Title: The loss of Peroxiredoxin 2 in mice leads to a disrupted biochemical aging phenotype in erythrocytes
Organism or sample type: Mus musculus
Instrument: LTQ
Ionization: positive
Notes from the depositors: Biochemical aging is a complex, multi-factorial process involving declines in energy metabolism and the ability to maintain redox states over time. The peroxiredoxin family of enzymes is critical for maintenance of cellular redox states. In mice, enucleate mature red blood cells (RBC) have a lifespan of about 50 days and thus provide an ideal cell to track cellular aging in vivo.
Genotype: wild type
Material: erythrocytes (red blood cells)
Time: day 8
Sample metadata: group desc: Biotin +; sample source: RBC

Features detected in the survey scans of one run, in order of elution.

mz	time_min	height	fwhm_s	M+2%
533.3	6.12	1.3e4	8	-
380.0	6.12	1.3e4	4	-
703.2	6.12	1.3e4	3	-
464.2	6.12	1.2e4	10	-
247.1	6.12	1.1e4	4	-
285.2	6.12	1.1e4	7	-
330.7	6.12	6.2e4	5	-
752.3	6.12	4.6e4	6	-
681.9	6.12	3.6e4	3	-
240.2	6.12	2.9e4	9	-
793.5	6.12	2.6e4	2	-
660.3	6.12	2.4e4	3	-
452.3	6.12	2.1e4	4	-
235.1	6.12	2.1e4	6	-
877.5	6.12	2.0e4	3	-
691.2	6.12	2.0e4	6	-
886.3	6.12	1.9e4	3	-
405.8	6.12	1.9e4	3	-
489.3	6.12	1.9e4	7	-
600.3	6.12	1.6e4	8	-
344.2	6.12	1.6e4	5	-
478.1	6.12	1.5e4	8	-
372.6	6.12	1.3e4	4	-
253.1	6.12	1.3e4	7	-
248.1	6.12	1.3e4	6	-
447.5	6.12	1.2e4	6	-
499.2	6.12	1.2e4	6	-
443.6	6.12	1.1e4	3	-
422.2	6.12	1.1e4	4	-
696.1	6.12	1.0e4	4	-
260.2	6.12	9.7e3	7	-
347.5	6.12	8.8e3	3	-
964.1	6.12	7.7e3	4	-
527.7	6.13	2.8e4	4	-
720.5	6.13	2.8e4	3	-
860.5	6.13	2.7e4	2	-
484.2	6.13	2.7e4	2	-
334.1	6.13	2.3e4	2	-
428.0	6.13	2.3e4	4	-
298.1	6.13	2.2e4	5	-
436.9	6.13	2.1e4	3	-
340.4	6.13	2.1e4	6	-
710.4	6.13	2.1e4	2	-
361.4	6.13	2.0e4	9	-
662.2	6.13	2.0e4	4	-
850.4	6.13	1.7e4	7	-
507.3	6.13	1.5e4	6	-
638.6	6.13	1.4e4	3	-
714.3	6.13	1.4e4	6	-
270.2	6.13	1.4e4	7	-
388.2	6.13	1.3e4	5	-
921.5	6.13	1.3e4	4	-
469.5	6.13	1.2e4	7	-
926.3	6.13	1.0e4	4	-
882.0	6.13	1.0e4	2	-
370.1	6.13	9.6e3	5	-
523.1	6.13	8.7e3	2	-
746.4	6.14	5.4e4	8	-
483.4	6.14	5.0e4	4	-
830.4	6.14	4.9e4	3	-
526.2	6.14	4.6e4	4	-
203.8	6.14	4.4e4	3	-
896.4	6.14	3.3e4	7	-
659.5	6.14	2.7e4	3	-
812.3	6.14	2.4e4	3	-
352.3	6.14	2.2e4	3	-
825.4	6.14	2.2e4	2	-
846.4	6.14	1.6e4	3	-
446.7	6.14	1.6e4	3	-
842.3	6.14	1.5e4	4	-
363.2	6.14	1.5e4	7	-
672.2	6.14	1.4e4	5	-
917.5	6.14	1.1e4	2	-
679.4	6.14	9.5e3	2	-
615.7	6.15	5.5e4	2	-
356.3	6.15	3.3e4	15	-
860.0	6.15	2.8e4	2	-
189.0	6.15	2.7e4	22	-
775.8	6.15	2.5e4	3	-
429.2	6.15	2.3e4	4	-
853.1	6.15	1.8e4	1	-
237.1	6.15	1.8e4	10	-
886.7	6.15	1.4e4	6	-
861.8	6.15	1.3e4	4	-
910.4	6.15	1.2e4	4	-
821.8	6.15	1.1e4	2	-
637.6	6.15	4.9e4	3	-
615.3	6.15	3.8e4	3	-
332.8	6.15	3.5e4	7	-
228.6	6.15	1.9e4	2	-
467.2	6.15	1.8e4	2	-
822.7	6.15	1.6e4	7	-
346.3	6.15	1.4e4	4	-
717.4	6.15	1.2e4	2	-
575.1	6.15	1.1e4	4	-
903.5	6.15	8.7e3	4	-
961.1	6.15	7.5e3	3	-
312.3	6.16	6.3e4	2	-
192.0	6.16	4.0e4	7	-
700.7	6.16	3.4e4	3	-
849.4	6.16	2.1e4	4	-
336.1	6.16	1.9e4	6	-
881.6	6.16	1.8e4	8	-
895.7	6.16	1.6e4	2	-
458.5	6.16	1.5e4	3	-
795.4	6.16	1.1e4	2	-
892.4	6.17	4.6e4	6	-
572.2	6.17	3.1e4	4	-
323.5	6.17	2.6e4	12	-
404.8	6.17	2.1e4	8	-
322.2	6.17	1.9e4	2	-
876.4	6.17	1.8e4	8	-
569.5	6.17	1.2e4	4	-
900.2	6.17	9.9e3	5	-
462.5	6.17	8.3e3	3	-
349.1	6.17	8.1e3	3	-
179.2	6.17	4.6e4	3	-
332.1	6.17	3.5e4	17	-
868.5	6.17	3.3e4	5	-
874.5	6.17	2.3e4	4	-
510.2	6.17	2.2e4	7	-
553.3	6.17	2.1e4	4	-
403.5	6.17	2.0e4	8	-
618.6	6.17	1.7e4	6	-
582.5	6.17	1.4e4	4	-
733.6	6.17	1.3e4	6	-
266.1	6.17	1.1e4	5	-
605.4	6.17	1.0e4	2	-
139.2	6.17	7.6e3	5	-
304.7	6.18	4.4e4	8	-
571.2	6.18	2.7e4	4	-
400.6	6.18	2.4e4	4	-
504.3	6.18	1.9e4	2	-
853.7	6.18	1.8e4	1	-
549.4	6.18	4.2e4	2	-
571.6	6.18	3.3e4	4	-
294.1	6.18	2.3e4	10	-
491.6	6.18	1.2e4	4	-
127.2	6.18	1.2e4	13	-
730.4	6.18	1.1e4	2	-
550.1	6.19	3.6e4	3	-
368.4	6.19	2.4e4	20	-
918.4	6.19	2.2e4	2	-
851.3	6.19	1.7e4	5	-
883.1	6.19	1.5e4	5	-
864.9	6.19	1.4e4	8	-
511.3	6.19	1.3e4	4	-
743.5	6.19	1.0e4	2	-
457.2	6.19	1.0e4	19	-
444.1	6.19	9.7e3	4	-
338.3	6.20	5.7e4	4	-
724.3	6.20	5.3e4	5	28
527.4	6.20	4.8e4	2	-
503.1	6.20	2.9e4	8	-
496.4	6.20	2.9e4	4	-
328.0	6.20	2.1e4	3	-
906.4	6.20	1.7e4	6	-
583.2	6.20	1.3e4	4	-
734.5	6.20	1.1e4	4	-
345.1	6.20	1.1e4	2	-
522.4	6.20	9.7e3	3	-
772.4	6.21	6.5e4	4	-
307.0	6.21	6.3e4	13	-
435.6	6.21	5.8e4	4	-
666.3	6.21	5.6e4	4	-
402.5	6.21	4.2e4	4	-
894.4	6.21	3.9e4	10	-
803.4	6.21	3.5e4	5	-
505.4	6.21	3.4e4	2	-
382.2	6.21	3.3e4	5	-
848.3	6.21	3.0e4	4	-
725.3	6.21	2.5e4	5	-
339.2	6.21	2.2e4	6	-
888.5	6.21	2.2e4	7	-
376.1	6.21	2.0e4	3	-
557.6	6.21	1.6e4	4	-
636.4	6.21	1.5e4	8	-
387.4	6.21	1.5e4	12	-
731.7	6.21	1.3e4	5	-
762.5	6.21	1.2e4	4	-
885.4	6.21	1.0e4	2	-
666.2	6.21	6.8e4	2	-
528.2	6.21	4.4e4	5	-
805.2	6.21	4.4e4	4	-
100.2	6.21	3.3e4	31	-
819.6	6.21	2.7e4	5	-
320.0	6.21	2.6e4	4	-
489.8	6.21	2.1e4	4	-
499.2	6.21	1.6e4	8	-
912.4	6.21	1.3e4	6	-
584.2	6.21	9.9e3	8	-
434.1	6.22	4.0e4	5	-
893.5	6.22	2.8e4	10	-
318.9	6.22	2.8e4	4	-
876.7	6.22	2.4e4	4	-
897.4	6.22	2.4e4	2	-
483.1	6.22	2.2e4	2	-
321.9	6.22	2.2e4	3	-
519.4	6.22	2.0e4	2	-
449.4	6.22	1.8e4	11	-
